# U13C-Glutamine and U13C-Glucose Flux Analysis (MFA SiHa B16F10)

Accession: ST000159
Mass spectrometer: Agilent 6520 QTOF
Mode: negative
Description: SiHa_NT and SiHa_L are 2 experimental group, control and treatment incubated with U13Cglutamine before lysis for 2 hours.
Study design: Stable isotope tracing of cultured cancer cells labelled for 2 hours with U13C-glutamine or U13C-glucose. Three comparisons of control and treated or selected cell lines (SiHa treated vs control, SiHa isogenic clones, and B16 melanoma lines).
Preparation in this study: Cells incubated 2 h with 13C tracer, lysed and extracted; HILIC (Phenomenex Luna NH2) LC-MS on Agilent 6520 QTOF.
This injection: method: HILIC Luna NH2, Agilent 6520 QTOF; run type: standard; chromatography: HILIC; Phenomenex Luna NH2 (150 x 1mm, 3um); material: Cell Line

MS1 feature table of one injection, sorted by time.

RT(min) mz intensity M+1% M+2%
26.23 374.851 9.9e2 - -
26.23 882.749 9.1e2 - -
26.23 184.985 8.6e2 - -
26.23 837.751 8.5e2 - -
26.25 432.932 1.9e3 - -
26.25 286.912 1.1e3 - -
26.25 491.801 1.1e3 - -
26.25 276.932 1.1e3 - -
26.26 150.937 1.2e3 - -
26.26 726.789 1.1e3 - -
26.28 264.007 1.5e3 - -
26.28 193.057 8.7e2 - -
26.30 595.793 1.8e3 - -
26.30 134.972 1.4e3 - -
26.30 330.998 8.1e2 - -
26.30 641.780 7.7e2 - -
26.31 516.800 1.4e3 - -
26.31 275.109 1.1e3 - -
26.31 742.758 8.5e2 - -
26.33 372.965 1.5e3 - -
26.33 254.954 1.1e3 - -
26.35 561.815 1.1e3 - -
26.36 491.805 1.1e3 - -
26.36 276.925 1.0e3 - -
26.36 350.908 1.0e3 - -
26.36 150.934 9.8e2 - -
26.36 295.892 9.7e2 - -
26.36 598.819 9.4e2 - -
26.36 196.994 8.6e2 - -
26.36 438.882 8.6e2 - -
26.36 376.855 8.0e2 - -
26.38 630.795 1.6e3 - -
26.38 597.817 1.3e3 - -
26.38 417.873 1.1e3 - -
26.40 340.898 1.2e3 - -
26.40 698.758 1.1e3 - -
26.40 778.774 9.7e2 - -
26.40 510.910 9.1e2 - -
26.40 217.008 7.6e2 - -
26.43 514.942 1.2e3 - -
26.43 434.965 1.1e3 - -
26.43 318.510 1.0e3 - -
26.43 736.767 8.9e2 - -
26.45 285.047 1.7e3 - -
26.45 699.793 1.2e3 - -
26.45 450.944 1.1e3 - -
26.45 559.813 9.9e2 - -
26.45 192.068 8.4e2 - -
26.45 508.812 8.1e2 - -
26.46 294.987 1.4e3 - -
26.46 516.818 1.4e3 - -
26.46 623.822 9.6e2 - -
26.46 562.824 8.7e2 - -
26.48 672.754 1.4e3 - -
26.48 195.031 1.3e3 - -
26.48 240.957 1.2e3 - -
26.48 255.233 1.2e3 - -
26.48 138.979 1.1e3 - -
26.48 1030.012 8.5e2 - -
26.51 134.973 1.2e3 - -
26.51 265.001 1.0e3 - -
26.51 175.955 8.8e2 - -
26.53 576.823 8.9e2 - -
26.55 701.800 9.5e2 - -
26.55 733.769 9.4e2 - -
26.55 437.975 7.7e2 - -
26.56 559.810 1.0e3 - -
26.56 331.000 9.9e2 - -
26.56 374.853 8.3e2 - -
26.58 270.887 8.5e2 - -
26.58 865.737 7.8e2 - -
26.60 254.956 1.2e3 - -
26.60 198.954 1.1e3 - -
26.60 138.978 9.6e2 - -
26.61 604.810 8.7e2 62 -
26.61 717.759 8.7e2 - -
26.61 561.805 8.4e2 - -
26.63 276.880 1.5e3 - -
26.63 593.778 9.0e2 - -
26.63 438.886 8.6e2 - -
26.63 209.070 8.1e2 - -
26.65 254.908 2.1e3 - -
26.65 319.888 1.5e3 - -
26.65 434.970 1.3e3 - -
26.65 690.762 9.2e2 - -
26.66 195.908 2.0e3 - -
26.66 314.882 1.6e3 - -
26.66 379.907 1.3e3 - -
26.66 373.864 8.7e2 - -
26.66 293.045 8.5e2 - -
26.68 431.835 1.9e3 - -
26.68 674.783 9.6e2 - -
26.70 596.801 1.9e3 - -
26.70 276.977 1.7e3 - -
26.70 340.895 1.2e3 - -
26.71 350.112 9.5e2 - -
26.71 544.849 7.7e2 - -
26.73 254.904 2.0e3 - -
26.73 459.826 1.1e3 - -
26.73 259.017 9.7e2 - -
26.73 406.247 8.7e2 - -
26.73 263.104 8.5e2 - -
26.75 432.833 1.6e3 - -
26.75 291.101 8.8e2 - -
26.75 437.969 8.7e2 - -
26.75 450.939 8.1e2 - -
26.76 345.013 1.1e3 - -
26.76 157.945 7.9e2 - -
26.78 595.782 1.6e3 - -
26.78 356.993 1.5e3 - -
26.78 390.965 9.4e2 - -
26.81 550.768 1.7e3 - -
26.81 459.302 1.3e3 - -
26.81 192.910 1.0e3 - -
26.81 490.285 8.4e2 - -
26.81 487.296 8.0e2 - -
26.83 967.005 1.2e3 - -
26.83 633.350 1.1e3 - -
26.83 501.295 8.6e2 - -
26.83 283.263 8.4e2 - -
26.85 364.892 9.4e2 - -
26.85 683.358 7.7e2 - -
26.86 295.889 1.2e3 - -
26.86 175.957 9.9e2 - -
26.86 168.967 8.8e2 - -
26.88 626.335 9.4e2 - -
26.88 493.306 8.4e2 - -
26.88 564.331 8.0e2 - -
26.90 446.267 1.2e3 - -
26.90 683.371 1.1e3 - -
26.90 434.280 9.4e2 - -
26.91 592.328 1.4e3 - -
26.91 288.911 1.2e3 - -
26.91 210.925 1.0e3 - -
26.91 277.120 9.2e2 - -
26.91 636.346 8.4e2 - -
26.91 535.308 8.4e2 - -
26.93 304.171 1.3e3 - -
26.93 669.364 1.2e3 64 -
26.93 293.047 8.4e2 - -
26.93 610.339 8.0e2 - -
26.93 632.347 8.0e2 - -
26.93 409.201 7.8e2 - -
26.95 574.311 1.1e3 - -
26.95 474.284 1.1e3 - -
26.95 593.340 9.9e2 - -
26.95 638.338 8.9e2 - -
26.95 652.362 8.8e2 - -
26.95 665.355 7.8e2 - -
26.95 681.372 7.7e2 - -
26.96 435.273 1.3e3 - -
26.96 651.358 1.3e3 - -
26.96 393.154 1.0e3 - -
26.96 645.344 9.9e2 - -
26.96 642.343 9.0e2 - -
26.96 658.359 8.8e2 - -
26.96 647.363 8.2e2 - -
26.96 663.369 8.1e2 - -
26.98 196.993 1.2e3 - -
26.98 641.350 1.0e3 - -
26.98 278.153 9.3e2 - -
26.98 684.357 9.0e2 - -
26.98 624.352 8.6e2 - -
26.98 612.322 7.9e2 - -
26.98 743.397 7.8e2 - -
27.00 268.156 2.0e3 - -
27.00 463.271 1.2e3 - -
27.00 637.362 1.2e3 - -
27.00 649.359 1.2e3 - -
27.00 657.353 1.2e3 - -
27.00 631.336 9.9e2 - -
27.00 757.407 9.4e2 - -
27.00 277.124 8.9e2 - -
27.00 413.874 8.3e2 - -
27.00 709.372 8.1e2 71 -
27.01 312.986 2.0e3 - -
27.01 635.360 1.3e3 - -
27.01 168.966 1.1e3 - -
27.01 551.337 1.0e3 - -
27.01 466.281 9.7e2 - -
27.01 691.372 9.2e2 - -
27.01 618.344 9.0e2 - -
27.01 785.416 9.0e2 - -
27.01 420.228 8.9e2 - -
27.01 523.293 8.2e2 - -
27.03 669.376 1.3e3 - -
27.03 593.346 1.1e3 - -
27.03 637.354 1.1e3 59 -
27.03 703.374 9.9e2 - -
27.03 606.339 9.8e2 - -
27.03 675.374 9.6e2 70 -
27.03 655.356 9.5e2 - -
27.03 700.377 8.5e2 - -
27.03 467.148 8.4e2 - -
27.03 533.317 8.2e2 - -
27.03 515.301 8.0e2 - -
27.03 719.386 7.9e2 - -
27.05 715.384 1.2e3 - -
27.05 783.429 1.2e3 - -
27.05 626.345 1.1e3 - -
